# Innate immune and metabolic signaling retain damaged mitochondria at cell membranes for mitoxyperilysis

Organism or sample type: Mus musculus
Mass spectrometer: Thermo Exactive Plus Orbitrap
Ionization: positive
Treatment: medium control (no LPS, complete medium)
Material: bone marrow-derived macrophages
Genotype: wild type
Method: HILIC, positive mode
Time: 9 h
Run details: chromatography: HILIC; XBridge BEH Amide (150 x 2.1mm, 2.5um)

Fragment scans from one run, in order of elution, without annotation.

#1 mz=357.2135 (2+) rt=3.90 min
data = {81.0699: 0.16, 84.0808: 0.10, 99.0441: 0.12, 115.0390: 0.14, 123.1169: 0.52, 143.0942: 0.72, 159.0653: 0.35, 176.0918: 0.08, 184.1333: 0.11, 202.1075: 0.48, 216.1230: 1.00, 250.1541: 0.21, 324.2164: 0.10, 416.2276: 0.09}

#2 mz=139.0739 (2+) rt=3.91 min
data = {57.0212: 0.19, 68.9972: 0.13, 70.0652: 0.26, 81.0699: 0.11, 96.0808: 0.21, 97.0650: 0.12, 97.0760: 0.64, 98.0475: 1.00, 98.0964: 0.79, 110.0838: 0.10, 111.0917: 0.68, 121.1012: 0.16, 122.0964: 0.16, 139.0746: 0.21}

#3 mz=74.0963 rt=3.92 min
data = {74.0964: 1.00}

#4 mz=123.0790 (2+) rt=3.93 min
data = {82.0526: 1.00, 123.0799: 0.08}

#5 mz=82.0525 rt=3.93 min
data = {53.0616: 0.04, 54.0342: 0.42, 55.0375: 0.78, 67.0292: 0.10, 82.0526: 1.00}

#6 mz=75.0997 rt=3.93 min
data = {75.0553: 0.01, 75.0998: 1.00}

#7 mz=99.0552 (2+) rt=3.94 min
data = {56.0498: 0.07, 57.0450: 0.27, 58.0290: 0.39, 58.0528: 0.05, 58.0654: 0.03, 71.0492: 0.03, 71.0605: 0.04, 72.0444: 0.25, 79.0542: 0.03, 81.0699: 0.04, 82.0417: 0.02, 82.0481: 0.14, 82.0651: 0.04, 99.0553: 1.00}

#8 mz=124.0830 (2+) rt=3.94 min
data = {82.0526: 0.01, 83.0240: 0.01, 83.0560: 0.02, 83.0604: 0.05, 124.0870: 1.00}

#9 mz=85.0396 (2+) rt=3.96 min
data = {85.0397: 1.00, 85.0760: 0.02}

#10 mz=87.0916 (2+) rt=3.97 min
data = {59.0495: 0.02, 59.0607: 0.04, 70.0652: 0.38, 87.0917: 1.00}

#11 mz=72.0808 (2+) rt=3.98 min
data = {54.0342: 0.01, 55.0420: 0.04, 55.0546: 0.05, 57.0576: 0.01, 72.0809: 1.00}

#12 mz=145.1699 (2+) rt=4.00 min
data = {58.0654: 0.60, 62.9292: 0.06, 72.0808: 0.05, 100.1121: 1.00, 121.9662: 0.38, 145.1700: 0.16}

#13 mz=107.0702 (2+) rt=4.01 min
data = {66.0340: 1.00, 79.0542: 0.12, 89.0597: 0.28, 91.0543: 0.14, 105.0698: 0.05, 109.0648: 0.04}

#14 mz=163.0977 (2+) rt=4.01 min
data = {54.0342: 1.00, 55.0546: 0.06, 57.0702: 0.15, 81.0448: 0.70, 82.0526: 0.05, 89.0597: 0.13, 107.0492: 0.27, 122.0713: 0.57, 123.0793: 0.03, 135.0805: 0.15, 136.0872: 0.03, 140.0818: 0.05, 163.0979: 0.28}

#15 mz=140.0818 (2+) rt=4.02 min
data = {57.0450: 0.06, 58.0290: 1.00, 72.0808: 0.03, 81.0209: 0.05, 98.0713: 0.38, 99.0553: 0.39, 122.0713: 0.17, 140.0820: 0.36}

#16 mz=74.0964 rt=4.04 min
data = {74.0965: 1.00}

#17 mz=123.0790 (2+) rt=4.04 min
data = {82.0526: 1.00, 123.0802: 0.12}

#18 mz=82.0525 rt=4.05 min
data = {54.0342: 0.38, 55.0375: 1.00, 55.9264: 0.17, 82.0526: 0.84}

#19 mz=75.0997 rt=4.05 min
data = {75.0553: 0.01, 75.0998: 1.00}

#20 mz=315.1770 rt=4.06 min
data = {255.1564: 0.05, 315.1773: 1.00}

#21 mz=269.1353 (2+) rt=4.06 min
data = {57.0702: 0.05, 69.0700: 0.05, 71.0856: 0.02, 81.0699: 0.04, 83.0855: 0.05, 95.0855: 0.04, 97.1013: 0.04, 121.1012: 0.03, 135.1169: 0.03, 139.0027: 0.06, 149.1326: 0.02, 157.0133: 0.02, 197.1149: 0.12, 269.1357: 1.00}

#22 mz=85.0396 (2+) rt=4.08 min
data = {85.0396: 1.00, 91.6222: 0.01}

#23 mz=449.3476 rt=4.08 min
data = {74.0964: 1.00}

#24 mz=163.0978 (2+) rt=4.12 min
data = {54.0342: 1.00, 55.0546: 0.04, 57.0702: 0.12, 59.0495: 0.04, 81.0448: 0.72, 82.0525: 0.04, 89.0597: 0.09, 107.0492: 0.05, 122.0713: 0.54, 140.0820: 0.04, 163.0979: 0.28}

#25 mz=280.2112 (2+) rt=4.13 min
data = {57.0337: 0.04, 59.0494: 0.57, 60.0527: 0.15, 87.0441: 1.00, 88.0474: 0.43, 101.0598: 0.73, 102.0631: 0.09}

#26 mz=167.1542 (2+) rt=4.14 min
data = {70.0652: 0.03, 96.0807: 0.02, 112.1121: 0.04, 122.0964: 0.20, 124.1121: 0.08, 125.0822: 0.66, 125.1073: 0.03, 139.1230: 0.02, 167.1543: 1.00}

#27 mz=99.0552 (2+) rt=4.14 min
data = {55.0375: 0.03, 56.0498: 0.11, 57.0450: 0.23, 57.0576: 0.03, 58.0290: 0.43, 58.0528: 0.04, 58.0654: 0.04, 71.0492: 0.04, 71.0605: 0.03, 72.0444: 0.20, 81.0699: 0.05, 82.0481: 0.13, 82.0651: 0.07, 99.0553: 1.00}

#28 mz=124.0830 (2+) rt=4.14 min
data = {82.0525: 0.01, 83.0239: 0.01, 83.0560: 0.02, 83.0603: 0.05, 124.0869: 1.00}

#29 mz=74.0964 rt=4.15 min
data = {74.0964: 1.00}

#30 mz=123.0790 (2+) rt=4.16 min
data = {82.0526: 1.00, 123.0800: 0.10}

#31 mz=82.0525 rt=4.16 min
data = {54.0341: 0.49, 55.0374: 0.76, 82.0526: 1.00}

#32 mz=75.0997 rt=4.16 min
data = {75.0553: 0.01, 75.0998: 1.00}

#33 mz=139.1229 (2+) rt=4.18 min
data = {57.0212: 0.01, 68.9972: 0.01, 70.0652: 0.02, 81.0699: 0.01, 93.0699: 0.01, 96.0807: 0.01, 97.0649: 0.02, 97.0760: 0.05, 98.0475: 0.08, 98.0964: 0.07, 111.0917: 0.07, 121.1012: 0.03, 122.0963: 0.02, 139.1230: 1.00}

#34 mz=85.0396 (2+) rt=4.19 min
data = {68.0496: 0.01, 85.0397: 1.00}

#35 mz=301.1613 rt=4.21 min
data = {241.1408: 0.06, 301.1617: 1.00}

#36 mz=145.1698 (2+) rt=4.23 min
data = {58.0654: 0.58, 62.9293: 0.06, 72.0808: 0.06, 100.1121: 1.00, 121.9662: 0.37, 145.1700: 0.17}

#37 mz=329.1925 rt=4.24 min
data = {129.0182: 0.01, 329.1929: 1.00}

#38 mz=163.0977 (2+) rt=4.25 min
data = {54.0342: 1.00, 55.0546: 0.07, 57.0702: 0.17, 81.0448: 0.80, 82.0525: 0.05, 83.0855: 0.03, 89.0597: 0.14, 107.0491: 0.09, 122.0713: 0.63, 123.0791: 0.05, 135.0806: 0.05, 136.0871: 0.06, 140.0818: 0.03, 163.0978: 0.38}

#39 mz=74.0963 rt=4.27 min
data = {74.0964: 1.00}

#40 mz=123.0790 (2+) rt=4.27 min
data = {82.0526: 1.00, 123.0802: 0.09}

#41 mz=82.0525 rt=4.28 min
data = {54.0341: 0.21, 55.0375: 0.99, 82.0525: 1.00}

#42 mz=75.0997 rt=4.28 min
data = {75.0553: 0.01, 75.0998: 1.00}

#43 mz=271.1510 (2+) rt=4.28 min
data = {55.0545: 0.02, 57.0702: 0.09, 69.0699: 0.04, 71.0856: 0.05, 81.0699: 0.01, 83.0855: 0.03, 85.1012: 0.02, 89.0597: 0.01, 95.0855: 0.01, 97.0647: 0.01, 97.1011: 0.02, 103.0753: 0.05, 117.0910: 0.03, 271.1512: 1.00}

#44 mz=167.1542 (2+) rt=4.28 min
data = {70.0652: 0.03, 96.0807: 0.02, 112.1121: 0.04, 122.0964: 0.20, 124.1121: 0.08, 125.0822: 0.36, 125.1073: 0.04, 139.1230: 0.02, 150.1277: 0.01, 167.1543: 1.00}

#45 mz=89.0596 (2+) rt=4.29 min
data = {52.5736: 0.02, 53.9105: 0.02, 58.0289: 0.02, 58.9870: 0.02, 61.7390: 0.02, 66.5686: 0.03, 71.0684: 0.05, 72.0444: 0.16, 72.0808: 0.12, 72.0945: 0.02, 72.5402: 0.03, 73.0559: 0.03, 89.0597: 1.00, 98.6693: 0.03}

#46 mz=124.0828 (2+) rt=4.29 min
data = {82.0526: 0.24, 83.0240: 0.19, 83.0560: 0.49, 83.0603: 1.00}

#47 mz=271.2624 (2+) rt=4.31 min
data = {55.0545: 0.22, 57.0702: 1.00, 69.0700: 0.39, 71.0856: 0.57, 81.0699: 0.12, 83.0855: 0.31, 85.1012: 0.25, 89.0597: 0.11, 95.0856: 0.11, 97.0648: 0.10, 97.1012: 0.21, 103.0754: 0.56, 117.0910: 0.28, 271.2626: 0.47}

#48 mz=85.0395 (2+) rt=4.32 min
data = {58.0654: 0.01, 67.0543: 0.01, 68.0496: 0.01, 85.0396: 1.00}

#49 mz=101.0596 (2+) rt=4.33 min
data = {55.0546: 0.13, 56.0498: 0.06, 57.0338: 0.04, 57.0702: 0.35, 59.0606: 1.00, 60.0446: 0.14, 84.0682: 0.04, 101.0597: 0.42}

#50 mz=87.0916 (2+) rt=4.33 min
data = {59.0494: 0.07, 59.0606: 0.03, 70.0652: 0.38, 87.0917: 1.00}

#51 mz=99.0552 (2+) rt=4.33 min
data = {55.0375: 0.03, 56.0498: 0.08, 57.0450: 0.27, 58.0290: 0.40, 58.0528: 0.05, 58.0654: 0.04, 71.0492: 0.06, 71.0604: 0.03, 72.0444: 0.23, 79.0542: 0.03, 81.0699: 0.07, 82.0481: 0.13, 82.0651: 0.06, 99.0553: 1.00}

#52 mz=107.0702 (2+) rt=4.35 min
data = {66.0340: 1.00, 79.0542: 0.10, 89.0597: 0.26, 91.0543: 0.16, 105.0698: 0.05, 109.0648: 0.05, 119.0604: 0.04}

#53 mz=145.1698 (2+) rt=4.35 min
data = {58.0654: 0.59, 62.9292: 0.06, 72.0808: 0.05, 100.1121: 1.00, 121.9662: 0.42, 145.1700: 0.17}

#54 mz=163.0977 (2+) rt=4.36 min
data = {54.0342: 1.00, 55.0546: 0.14, 57.0702: 0.37, 81.0448: 0.75, 83.0855: 0.05, 89.0597: 0.29, 107.0492: 0.10, 107.0703: 0.03, 121.1014: 0.05, 122.0713: 0.65, 135.0806: 0.06, 136.0872: 0.08, 163.0980: 0.37}

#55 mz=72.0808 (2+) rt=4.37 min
data = {55.0420: 0.04, 55.0546: 0.05, 57.0576: 0.02, 72.0808: 1.00}

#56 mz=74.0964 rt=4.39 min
data = {74.0964: 1.00}

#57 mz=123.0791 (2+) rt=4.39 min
data = {81.0699: 0.03, 82.0525: 1.00, 123.0804: 0.51}

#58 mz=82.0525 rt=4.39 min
data = {54.0342: 0.16, 55.0375: 1.00, 58.9764: 0.16, 82.0525: 0.97}

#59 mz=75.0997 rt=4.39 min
data = {75.0998: 1.00}

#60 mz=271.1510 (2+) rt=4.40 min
data = {55.0546: 0.16, 57.0702: 0.74, 59.0494: 0.08, 69.0700: 0.32, 71.0856: 0.42, 81.0699: 0.08, 83.0855: 0.27, 85.1012: 0.20, 89.0597: 0.10, 95.0855: 0.12, 97.1012: 0.16, 103.0753: 0.44, 117.0910: 0.23, 271.1512: 1.00}

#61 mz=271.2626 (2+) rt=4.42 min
data = {55.0546: 0.24, 57.0702: 1.00, 69.0700: 0.42, 71.0856: 0.59, 73.0648: 0.11, 81.0699: 0.12, 83.0855: 0.33, 85.1012: 0.24, 89.0597: 0.10, 95.0855: 0.13, 97.1012: 0.20, 103.0754: 0.57, 117.0910: 0.26, 271.2628: 0.46}

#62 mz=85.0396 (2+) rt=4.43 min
data = {67.0544: 0.01, 68.0496: 0.01, 85.0397: 1.00}

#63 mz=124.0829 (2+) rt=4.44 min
data = {82.0526: 0.34, 83.0240: 0.29, 83.0560: 0.53, 83.0604: 1.00}

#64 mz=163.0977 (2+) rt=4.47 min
data = {54.0342: 1.00, 55.0545: 0.06, 57.0702: 0.19, 81.0447: 0.72, 82.0525: 0.04, 89.0597: 0.13, 107.0856: 0.04, 122.0713: 0.62, 136.0870: 0.04, 140.0819: 0.04, 163.0978: 0.31}

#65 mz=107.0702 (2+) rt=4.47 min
data = {66.0340: 1.00, 79.0542: 0.07, 80.0495: 0.04, 89.0597: 0.23, 91.0542: 0.16, 105.0700: 0.06, 109.0649: 0.05, 119.0605: 0.06}

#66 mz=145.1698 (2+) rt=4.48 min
data = {57.0702: 0.04, 58.0654: 0.61, 62.9292: 0.06, 72.0808: 0.06, 89.0597: 0.04, 100.1121: 1.00, 121.9662: 0.43, 145.1700: 0.16}

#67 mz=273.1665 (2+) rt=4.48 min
data = {57.0702: 0.01, 273.1669: 1.00}

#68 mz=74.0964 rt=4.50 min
data = {74.0601: 0.01, 74.0964: 1.00}

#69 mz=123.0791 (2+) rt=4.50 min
data = {82.0525: 1.00, 123.0803: 0.12}

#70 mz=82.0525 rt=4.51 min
data = {54.0341: 0.35, 55.0375: 0.73, 56.0037: 0.07, 67.0292: 0.12, 82.0525: 1.00}

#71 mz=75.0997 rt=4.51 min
data = {58.0290: 0.01, 75.0998: 1.00}

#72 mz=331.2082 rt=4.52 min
data = {331.2085: 1.00}

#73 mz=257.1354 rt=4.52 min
data = {257.1357: 1.00, 257.1885: 0.02}

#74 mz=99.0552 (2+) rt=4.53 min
data = {55.0375: 0.03, 56.0498: 0.07, 57.0450: 0.20, 57.0576: 0.03, 58.0290: 0.39, 58.0528: 0.05, 58.0654: 0.04, 71.0492: 0.04, 71.0605: 0.04, 72.0444: 0.26, 81.0699: 0.06, 82.0481: 0.13, 82.0651: 0.04, 99.0553: 1.00}

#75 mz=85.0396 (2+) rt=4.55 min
data = {67.0544: 0.01, 68.0497: 0.01, 85.0397: 1.00}

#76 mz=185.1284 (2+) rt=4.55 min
data = {56.0624: 0.16, 59.0494: 1.00, 72.0808: 0.13, 79.0542: 0.14, 81.0699: 0.45, 82.0651: 0.45, 96.0807: 0.12, 97.0886: 0.21, 98.0600: 0.11, 113.0835: 0.12, 122.0964: 0.19, 127.0866: 0.66, 140.1070: 0.56, 185.1275: 0.09}

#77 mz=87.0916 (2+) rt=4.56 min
data = {59.0606: 0.03, 70.0652: 0.39, 87.0917: 1.00}

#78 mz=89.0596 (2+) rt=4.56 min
data = {58.0290: 0.04, 63.4231: 0.04, 66.2957: 0.04, 68.1956: 0.04, 70.8167: 0.05, 71.0686: 0.08, 72.0444: 0.23, 72.0808: 0.09, 73.9743: 0.04, 89.0597: 1.00, 92.3767: 0.04, 93.2864: 0.04, 105.6457: 0.04, 105.9749: 0.04}

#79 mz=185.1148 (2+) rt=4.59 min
data = {56.0624: 0.16, 59.0494: 1.00, 72.0808: 0.13, 79.0542: 0.13, 81.0699: 0.46, 82.0651: 0.48, 96.0807: 0.11, 97.0886: 0.25, 98.0601: 0.13, 113.0836: 0.12, 122.0965: 0.20, 127.0866: 0.68, 140.1070: 0.54, 185.1150: 0.24}

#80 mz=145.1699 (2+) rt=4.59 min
data = {58.0654: 0.60, 62.9293: 0.05, 72.0808: 0.06, 89.0597: 0.03, 100.1121: 1.00, 121.9662: 0.37, 145.1700: 0.16}

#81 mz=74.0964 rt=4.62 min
data = {74.0964: 1.00}

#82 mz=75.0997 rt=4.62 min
data = {75.0553: 0.01, 75.0998: 1.00}

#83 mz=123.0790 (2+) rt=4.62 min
data = {82.0526: 1.00, 123.0801: 0.12}

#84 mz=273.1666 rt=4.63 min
data = {273.1669: 1.00}

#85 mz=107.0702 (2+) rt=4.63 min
data = {66.0340: 1.00, 79.0542: 0.05, 89.0597: 0.14, 91.0543: 0.20, 105.0699: 0.10, 119.0605: 0.06}

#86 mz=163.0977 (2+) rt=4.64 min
data = {54.0342: 1.00, 55.0546: 0.04, 57.0702: 0.13, 81.0448: 0.71, 82.0526: 0.05, 89.0597: 0.08, 122.0713: 0.61, 123.0790: 0.04, 136.0871: 0.03, 140.0818: 0.04, 163.0979: 0.27}

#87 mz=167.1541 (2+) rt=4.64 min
data = {70.0652: 0.03, 96.0808: 0.02, 112.1121: 0.04, 122.0965: 0.19, 124.1122: 0.08, 125.0822: 0.53, 125.1074: 0.03, 139.1229: 0.02, 167.1543: 1.00}

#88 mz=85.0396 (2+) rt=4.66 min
data = {68.0495: 0.01, 85.0396: 1.00}

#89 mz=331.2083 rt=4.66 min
data = {331.2085: 1.00}

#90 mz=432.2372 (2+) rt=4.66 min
data = {69.0336: 0.10, 83.0491: 0.03, 85.0284: 0.03, 107.0855: 0.10, 111.0441: 0.04, 119.0856: 1.00, 129.0546: 0.05, 135.0804: 0.48}

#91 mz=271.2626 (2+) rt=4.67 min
data = {55.0546: 0.20, 57.0702: 1.00, 69.0700: 0.40, 71.0856: 0.54, 81.0699: 0.14, 83.0855: 0.32, 85.1012: 0.23, 89.0597: 0.11, 95.0855: 0.11, 97.0648: 0.10, 97.1012: 0.20, 103.0753: 0.56, 117.0910: 0.31, 271.2628: 0.47}
